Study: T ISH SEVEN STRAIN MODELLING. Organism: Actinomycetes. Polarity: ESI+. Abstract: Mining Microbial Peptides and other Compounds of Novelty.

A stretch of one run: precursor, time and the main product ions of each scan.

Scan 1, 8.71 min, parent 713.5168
365.339  1; 366.341  2; 367.345  1; 710.487  1; 713.516  100

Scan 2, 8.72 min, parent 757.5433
133.105  3; 135.118  3; 142.079  3; 151.039  4; 175.148  3; 184.074  5; 195.001  3; 227.137  2; 230.087  2; 232.110  3; 237.107  3; 261.217  3; 321.255  4; 322.211  3; 331.114  3; 340.324  3; 348.325  4; 366.343  3; 367.349  3; 394.207  3; 412.434  3; 453.329  4; 495.091  3; 527.313  3; 634.274  3; 754.570  3; 755.524  10; 757.540  100

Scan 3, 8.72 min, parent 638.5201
114.089  4; 133.088  4; 186.092  5; 225.114  5; 227.198  5; 296.292  9; 309.281  7; 310.307  10; 311.291  7; 339.324  100; 340.329  15

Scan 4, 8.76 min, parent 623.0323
269.940  5; 274.935  5; 287.949  6; 289.944  10; 291.937  6; 292.925  4; 329.958  7; 331.956  12; 351.960  11; 354.941  4; 393.970  23; 413.977  16; 415.974  16; 455.989  20; 457.983  6; 475.996  19; 477.991  48; 540.006  100; 541.008  13; 558.017  33; 559.020  5; 623.033  94

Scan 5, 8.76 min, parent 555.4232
95.084  4; 111.116  6; 125.099  8; 133.088  6; 150.142  5; 163.066  4; 163.149  5; 204.120  4; 217.124  6; 244.141  6; 253.106  4; 255.151  4; 266.283  5; 280.257  7; 282.270  4; 283.288  4; 296.254  4; 296.283  5; 319.135  7; 355.068  4; 365.319  4; 474.942  5; 552.634  5; 553.275  4; 553.375  6; 553.609  5; 553.646  7; 555.422  100

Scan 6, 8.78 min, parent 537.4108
109.102  1; 110.110  1; 133.068  1; 145.106  1; 147.995  1; 150.056  1; 150.127  1; 166.101  1; 177.056  2; 178.167  2; 264.166  1; 277.075  1; 281.300  2; 282.282  10; 283.267  2; 299.261  2; 299.304  3; 300.304  2; 307.794  1; 311.287  1; 326.817  1; 336.794  1; 337.168  1; 363.810  2; 381.804  1; 382.810  1; 535.493  1; 537.414  100

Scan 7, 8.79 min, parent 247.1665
95.059  8; 109.071  6; 124.065  5; 124.085  100; 125.089  19; 135.079  7; 148.085  12; 165.117  13; 166.064  6; 189.112  5

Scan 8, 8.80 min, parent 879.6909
122.106  1; 123.042  1; 133.083  1; 149.130  1; 175.114  1; 177.074  1; 197.976  1; 235.100  1; 271.246  1; 283.266  8; 284.267  1; 294.209  1; 295.263  1; 297.061  1; 309.278  4; 310.288  3; 311.290  6; 312.300  8; 313.304  1; 314.303  1; 322.253  1; 323.252  2; 403.168  1; 629.239  1; 646.398  1; 876.737  1; 877.611  1; 879.689  100

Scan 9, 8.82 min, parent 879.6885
109.102  1; 125.098  1; 127.086  1; 181.120  1; 199.142  1; 216.115  1; 228.075  1; 237.188  1; 276.234  1; 283.259  6; 307.264  1; 309.276  6; 310.280  4; 311.293  7; 312.293  3; 313.305  1; 321.241  1; 401.094  1; 450.341  1; 523.343  1; 605.543  1; 709.175  1; 710.401  1; 876.746  1; 877.620  2; 877.736  1; 877.953  1; 879.690  100

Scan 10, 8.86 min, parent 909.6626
134.019  4; 140.978  4; 192.044  4; 198.044  5; 221.148  5; 233.130  4; 239.101  4; 251.117  4; 262.087  4; 267.024  4; 296.029  4; 297.121  4; 306.981  6; 309.280  16; 310.309  5; 313.281  4; 322.146  5; 323.252  13; 324.260  10; 423.343  5; 559.338  4; 585.322  4; 850.555  6; 905.704  11; 906.710  13; 906.780  5; 907.664  8; 909.659  100

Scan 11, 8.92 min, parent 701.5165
107.088  3; 120.090  3; 133.089  4; 155.057  3; 195.003  3; 209.156  3; 213.104  4; 231.098  2; 238.123  2; 242.109  3; 254.095  6; 269.187  3; 281.267  3; 288.993  2; 299.284  3; 309.272  4; 367.333  3; 394.995  3; 396.268  4; 398.321  3; 585.431  7; 586.445  7; 680.636  3; 681.653  2; 682.537  3; 698.505  6; 699.501  25; 701.517  100

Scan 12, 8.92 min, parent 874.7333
283.267  5; 309.278  100; 310.284  23; 311.294  100; 312.296  15

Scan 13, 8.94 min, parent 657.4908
132.106  4; 139.110  5; 149.134  6; 180.105  6; 189.163  5; 191.175  6; 196.170  4; 201.129  4; 281.041  4; 309.275  4; 311.297  5; 334.190  6; 337.275  5; 372.204  4; 411.358  24; 412.366  5; 435.336  5; 440.116  5; 441.048  4; 467.370  6; 486.366  4; 513.322  5; 561.481  5; 580.439  5; 639.611  4; 654.483  11; 655.480  56; 657.486  100

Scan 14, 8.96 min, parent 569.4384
122.099  5; 143.103  3; 144.078  3; 147.114  3; 163.115  4; 174.047  3; 176.069  6; 179.171  3; 191.187  3; 194.019  3; 212.136  3; 215.186  4; 231.122  4; 282.282  3; 282.324  3; 284.291  4; 284.826  3; 302.948  3; 309.326  3; 310.302  6; 313.341  3; 315.309  3; 401.195  4; 494.179  3; 525.383  3; 553.278  3; 567.431  6; 569.439  100

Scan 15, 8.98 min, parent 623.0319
204.974  4; 287.947  7; 289.941  9; 290.927  4; 291.935  6; 331.954  12; 333.950  7; 349.962  4; 351.961  8; 353.957  6; 373.968  5; 393.971  22; 413.976  13; 415.971  15; 455.987  20; 457.985  5; 475.992  24; 477.990  37; 478.987  5; 540.006  100; 541.003  10; 558.015  36; 623.032  91

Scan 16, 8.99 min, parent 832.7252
117.093  8; 188.079  9; 227.202  7; 242.847  6; 275.197  9; 278.244  12; 283.261  100; 284.271  16; 287.062  10; 302.806  6; 307.219  8; 309.283  38; 311.290  69; 312.298  13; 323.254  7; 327.309  10; 335.047  6; 335.124  7; 350.341  6; 359.184  10; 365.891  7; 390.201  9; 398.371  7; 418.149  6; 557.232  6; 652.591  16; 829.613  11; 832.721  36

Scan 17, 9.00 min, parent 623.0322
125.990  7; 245.936  5; 247.932  6; 269.935  4; 274.931  4; 287.949  5; 289.942  10; 290.926  5; 291.938  5; 329.957  5; 331.954  17; 351.959  10; 353.956  7; 354.938  4; 373.961  4; 393.971  27; 395.970  5; 413.976  18; 415.972  16; 455.986  25; 457.983  9; 475.993  28; 477.991  42; 540.006  100; 541.009  11; 558.015  32; 559.017  6; 623.031  87

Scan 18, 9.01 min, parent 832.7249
126.062  5; 137.061  5; 140.064  5; 158.122  5; 161.135  5; 180.108  5; 189.165  7; 206.115  7; 221.080  5; 239.129  5; 262.223  5; 277.142  6; 283.263  100; 284.267  15; 302.168  5; 309.271  7; 310.279  5; 311.300  47; 312.292  6; 327.206  5; 328.009  6; 356.077  5; 437.071  6; 477.348  5; 521.440  5; 773.580  6; 830.622  11; 832.715  20

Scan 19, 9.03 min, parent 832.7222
95.075  6; 107.963  5; 159.099  6; 161.130  6; 180.102  5; 189.084  7; 199.160  8; 207.150  5; 213.076  6; 225.147  6; 245.826  6; 259.110  5; 268.834  5; 275.159  5; 281.241  6; 283.266  100; 284.270  15; 285.264  6; 309.277  16; 311.295  68; 312.307  25; 338.329  7; 356.373  5; 459.263  5; 828.585  7; 829.614  9; 830.630  5; 832.731  24

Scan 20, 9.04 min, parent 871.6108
164.105  4; 171.113  3; 171.140  8; 172.143  8; 193.105  3; 203.055  3; 272.205  3; 275.187  4; 283.268  5; 305.245  7; 309.281  42; 310.279  10; 311.294  23; 317.170  4; 317.193  4; 323.255  11; 393.222  3; 415.050  3; 423.128  3; 447.368  4; 511.156  3; 613.487  3; 703.473  4; 704.412  4; 707.548  3; 846.306  3; 869.624  4; 871.614  100

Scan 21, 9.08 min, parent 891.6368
149.140  5; 166.113  3; 167.054  3; 191.146  3; 225.187  3; 237.182  3; 243.128  3; 251.129  4; 255.090  4; 283.039  3; 283.238  3; 284.821  7; 299.061  3; 307.184  3; 309.283  5; 311.262  4; 331.253  4; 359.030  4; 367.356  6; 368.352  6; 407.260  4; 433.210  3; 507.119  3; 691.636  3; 709.679  3; 719.604  4; 784.586  3; 891.638  100

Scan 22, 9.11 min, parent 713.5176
105.071  8; 130.083  8; 137.129  9; 147.091  7; 171.140  8; 177.117  7; 181.101  7; 201.062  9; 203.075  7; 221.095  9; 221.144  11; 263.203  7; 276.181  8; 282.289  7; 283.262  16; 309.287  9; 315.298  8; 323.295  10; 325.273  7; 340.100  8; 367.355  70; 368.357  21; 379.163  8; 380.940  8; 435.416  7; 710.523  11; 711.505  15; 713.516  100

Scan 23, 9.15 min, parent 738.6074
109.099  9; 137.100  5; 143.108  5; 157.118  5; 169.118  5; 171.138  12; 189.085  4; 239.087  5; 262.256  8; 270.104  4; 283.253  5; 309.280  12; 310.281  14; 323.252  9; 341.215  5; 367.355  100; 368.361  19; 369.359  6; 393.371  92; 394.376  17; 421.404  4; 491.458  4; 567.219  5; 735.617  4; 738.604  8

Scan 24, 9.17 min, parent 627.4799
287.144  1; 368.358  1; 624.030  1; 625.463  11; 627.481  100

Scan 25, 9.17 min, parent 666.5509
367.354  100; 368.359  27; 369.362  4; 622.029  5

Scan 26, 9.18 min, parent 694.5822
171.136  27; 172.140  13; 178.166  5; 184.204  6; 213.153  6; 216.102  5; 220.103  6; 242.859  6; 262.214  6; 268.274  6; 276.277  5; 309.271  15; 310.281  22; 311.290  7; 323.300  7; 367.357  68; 368.362  10; 369.369  7; 374.177  6; 389.184  7; 393.372  100; 394.375  33; 519.256  5; 615.373  5; 627.470  6; 691.475  6; 691.551  6; 691.587  6

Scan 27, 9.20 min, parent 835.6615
95.084  1; 107.083  1; 149.129  1; 189.164  1; 210.128  1; 231.929  1; 263.255  1; 283.259  4; 303.011  1; 309.275  3; 310.285  2; 311.293  4; 312.301  2; 323.251  1; 340.951  1; 371.163  1; 395.359  1; 419.393  2; 567.022  1; 600.922  1; 609.281  1; 645.542  1; 658.655  1; 832.591  2; 833.541  1; 833.628  2; 833.713  2; 835.663  100

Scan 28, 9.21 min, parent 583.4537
95.084  2; 109.100  2; 133.096  2; 146.109  2; 147.055  2; 176.119  2; 205.204  2; 227.053  2; 249.151  2; 264.229  2; 265.249  2; 282.291  5; 283.277  2; 290.003  2; 290.250  2; 292.137  2; 299.295  2; 301.327  2; 308.291  1; 317.206  2; 325.199  3; 388.150  2; 414.221  1; 427.290  2; 439.349  2; 550.897  1; 581.437  28; 583.453  100

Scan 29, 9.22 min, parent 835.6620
110.105  1; 181.120  1; 185.150  1; 230.929  1; 239.096  1; 247.132  1; 262.248  1; 283.263  4; 284.264  1; 299.065  1; 309.281  3; 310.287  1; 311.290  2; 312.298  1; 314.312  1; 354.989  1; 361.005  1; 403.206  1; 437.262  1; 447.342  1; 453.175  1; 652.956  1; 668.169  1; 722.970  1; 832.723  1; 833.576  1; 833.745  1; 835.661  100

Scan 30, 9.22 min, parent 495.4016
109.099  3; 121.011  2; 139.115  4; 147.119  3; 149.019  6; 149.042  2; 151.009  3; 171.014  2; 187.018  4; 209.077  4; 226.904  2; 237.142  10; 274.806  2; 289.782  2; 309.810  3; 318.797  3; 326.820  4; 327.818  3; 336.802  6; 349.145  3; 354.808  6; 381.803  4; 408.786  2; 415.795  5; 448.358  4; 452.356  2; 493.385  17; 495.403  100

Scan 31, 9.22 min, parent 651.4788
130.078  1; 163.070  1; 165.138  1; 171.079  1; 172.139  1; 177.117  1; 184.886  1; 206.124  1; 239.141  1; 240.104  1; 264.270  1; 265.260  1; 275.135  1; 292.121  1; 293.158  1; 308.310  1; 310.281  1; 311.308  2; 323.255  1; 355.297  1; 365.184  1; 382.370  1; 396.302  1; 537.436  1; 551.478  1; 601.654  1; 649.478  1; 651.479  100

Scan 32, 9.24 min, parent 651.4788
105.066  5; 109.101  7; 119.085  7; 135.120  6; 143.104  6; 159.111  5; 165.115  6; 166.097  6; 187.075  6; 189.166  6; 213.083  5; 225.091  5; 246.136  5; 249.097  5; 278.283  6; 305.158  5; 309.275  6; 312.289  5; 335.178  6; 351.256  5; 382.262  5; 395.281  5; 399.084  5; 484.325  4; 497.322  4; 648.486  7; 649.441  7; 651.480  100

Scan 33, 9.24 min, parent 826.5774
112.073  4; 162.094  16; 163.099  4; 163.151  4; 174.138  5; 180.101  100; 181.105  12; 225.092  5; 309.281  18; 311.297  20; 346.190  6; 428.264  5; 646.470  8; 647.479  5; 823.625  4

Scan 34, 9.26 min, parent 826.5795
137.128  4; 162.091  24; 163.095  7; 179.097  8; 180.102  100; 181.105  9; 197.152  5; 203.174  4; 225.087  6; 251.107  5; 263.106  5; 309.279  24; 311.295  32; 646.478  6; 823.631  5; 824.623  8; 826.586  6

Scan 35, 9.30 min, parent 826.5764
95.083  6; 124.090  7; 150.095  5; 162.092  50; 178.087  6; 180.103  100; 181.106  10; 189.156  6; 223.078  8; 224.085  6; 258.078  6; 303.099  6; 305.120  8; 309.274  39; 310.283  9; 311.294  31; 375.204  6; 400.232  9; 510.357  8; 561.821  6; 577.403  8; 646.479  11; 647.474  7; 727.501  7; 754.386  5; 822.618  5; 823.623  16; 824.625  10

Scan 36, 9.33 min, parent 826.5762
109.099  5; 112.078  6; 123.114  5; 162.092  20; 167.118  4; 179.087  4; 180.102  100; 181.104  10; 223.076  4; 229.140  4; 283.260  6; 309.277  29; 311.292  31; 360.201  6; 401.238  5; 415.252  4; 441.274  4; 533.345  4; 589.245  4; 822.618  5; 823.643  6; 824.618  6

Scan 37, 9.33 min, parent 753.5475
148.924  5; 149.132  12; 151.103  8; 153.093  6; 159.116  6; 181.160  7; 186.166  5; 198.135  6; 216.184  6; 231.111  6; 251.121  5; 262.255  5; 270.782  6; 309.276  6; 310.288  6; 311.124  6; 314.154  5; 367.374  7; 440.048  5; 497.368  6; 577.539  7; 588.218  5; 611.496  5; 671.508  6; 718.648  7; 749.627  6; 751.562  22; 753.544  100

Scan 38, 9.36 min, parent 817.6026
107.967  4; 115.076  5; 133.083  8; 134.098  5; 167.057  8; 170.104  4; 171.062  8; 173.124  4; 177.116  4; 177.167  5; 182.867  4; 211.168  15; 217.107  4; 221.134  4; 239.095  4; 245.235  6; 251.171  6; 281.118  5; 309.277  8; 311.298  7; 325.164  5; 369.343  4; 382.381  4; 476.713  5; 645.544  4; 706.384  4; 815.561  5; 817.601  100

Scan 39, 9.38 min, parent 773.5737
144.083  2; 149.061  2; 199.135  2; 203.064  3; 276.246  3; 283.264  2; 305.228  2; 310.273  2; 379.248  2; 381.372  3; 382.372  5; 383.382  3; 387.165  3; 411.248  2; 488.320  4; 602.032  2; 612.214  2; 703.436  2; 706.629  13; 707.637  8; 708.649  4; 718.612  3; 769.639  6; 770.582  6; 770.623  7; 771.539  2; 771.590  3; 773.577  100

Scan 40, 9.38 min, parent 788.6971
167.055  5; 177.073  6; 187.035  6; 191.186  5; 201.167  6; 202.028  7; 218.068  10; 224.090  6; 240.966  6; 241.084  6; 263.237  6; 264.269  11; 265.172  6; 276.982  5; 283.265  100; 284.264  42; 299.307  7; 309.281  6; 311.296  56; 312.308  13; 410.200  9; 609.560  6; 691.609  6; 706.622  8; 729.533  6; 785.578  10; 786.583  5; 788.699  20

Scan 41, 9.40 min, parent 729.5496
122.104  3; 164.920  3; 228.213  3; 237.070  3; 261.229  4; 264.269  3; 265.262  8; 271.183  3; 279.238  3; 282.282  4; 284.224  3; 300.294  4; 381.374  3; 382.380  3; 392.049  3; 392.967  3; 409.305  3; 447.319  3; 456.406  4; 585.457  3; 589.483  3; 648.620  3; 666.637  5; 667.644  4; 712.601  4; 727.509  4; 727.581  3; 729.544  100

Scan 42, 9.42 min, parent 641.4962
121.064  1; 165.090  1; 171.014  1; 197.070  1; 219.165  2; 245.048  1; 271.251  1; 284.301  1; 285.298  1; 310.312  7; 311.314  1; 327.338  2; 334.288  1; 338.340  1; 341.378  1; 343.176  1; 395.357  1; 411.178  1; 463.227  1; 561.363  2; 583.496  1; 598.050  1; 622.604  1; 629.452  1; 637.495  1; 638.505  1; 639.475  13; 641.497  100

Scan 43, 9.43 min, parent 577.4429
101.061  5; 123.113  3; 147.112  2; 164.925  3; 167.120  4; 195.105  2; 237.145  3; 238.158  2; 262.113  2; 295.186  21; 296.188  4; 296.233  3; 296.253  4; 297.171  3; 310.309  2; 314.285  2; 322.278  2; 324.241  2; 324.299  2; 341.891  2; 371.166  2; 382.373  2; 473.494  3; 535.377  3; 535.413  5; 536.401  3; 575.372  2; 577.440  100

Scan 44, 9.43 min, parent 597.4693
123.115  2; 159.039  1; 173.149  2; 200.167  2; 218.012  2; 267.105  2; 267.912  1; 280.264  5; 296.302  1; 306.278  1; 310.312  9; 311.314  6; 317.209  1; 328.343  3; 338.345  2; 340.360  2; 363.167  1; 382.370  2; 395.358  2; 405.192  1; 407.278  1; 415.190  1; 433.208  1; 545.533  1; 563.369  1; 595.456  18; 595.518  1; 597.469  100

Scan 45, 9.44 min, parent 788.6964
107.084  5; 107.973  5; 169.079  5; 172.112  5; 172.979  5; 190.902  5; 211.097  6; 214.029  4; 279.223  4; 280.258  4; 283.264  94; 284.269  25; 294.121  4; 309.277  30; 309.913  4; 311.294  85; 312.294  14; 329.326  4; 337.309  5; 364.203  5; 505.347  4; 785.572  100; 786.580  56; 788.696  12

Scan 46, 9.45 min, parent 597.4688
105.074  5; 151.146  3; 189.166  3; 192.112  3; 203.027  4; 226.186  4; 251.263  4; 254.147  3; 262.256  7; 269.000  3; 309.165  3; 309.320  3; 310.310  13; 310.357  3; 311.312  27; 312.320  5; 317.124  3; 318.132  3; 319.239  3; 327.334  7; 328.355  3; 485.353  4; 527.466  3; 539.403  3; 558.039  3; 584.396  3; 595.458  49; 597.469  100

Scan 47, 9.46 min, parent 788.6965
121.102  5; 124.086  7; 130.090  4; 171.103  4; 184.974  4; 199.172  7; 268.825  4; 283.262  100; 284.266  25; 309.279  34; 310.284  5; 311.293  51; 312.303  24; 785.579  45; 786.573  35; 788.699  27

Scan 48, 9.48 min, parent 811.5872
150.021  2; 155.141  2; 160.131  2; 171.134  3; 184.883  2; 199.174  5; 200.165  2; 239.158  2; 245.236  2; 267.162  2; 283.258  5; 284.808  2; 291.227  2; 309.283  4; 310.281  2; 311.293  5; 312.297  2; 343.865  2; 375.154  2; 447.231  2; 452.734  2; 561.307  2; 579.513  2; 594.749  2; 674.607  2; 808.648  2; 809.643  6; 811.593  100

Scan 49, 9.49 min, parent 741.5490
283.265  80; 284.263  9; 285.277  5; 311.294  100; 312.299  12; 741.548  70

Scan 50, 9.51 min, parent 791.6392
133.083  1; 135.120  1; 162.913  1; 199.166  2; 217.190  1; 281.253  1; 283.263  6; 284.264  2; 285.268  1; 299.299  1; 309.280  2; 310.282  3; 311.298  4; 312.293  4; 313.300  1; 349.183  1; 360.142  1; 385.199  1; 396.991  1; 404.282  1; 443.099  1; 533.441  1; 660.518  1; 753.018  1; 788.638  1; 788.693  1; 789.610  3; 791.634  100

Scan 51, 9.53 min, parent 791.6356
159.114  1; 199.168  1; 211.092  1; 283.265  4; 284.266  1; 309.276  2; 311.291  1; 312.296  1; 789.604  3; 791.636  100
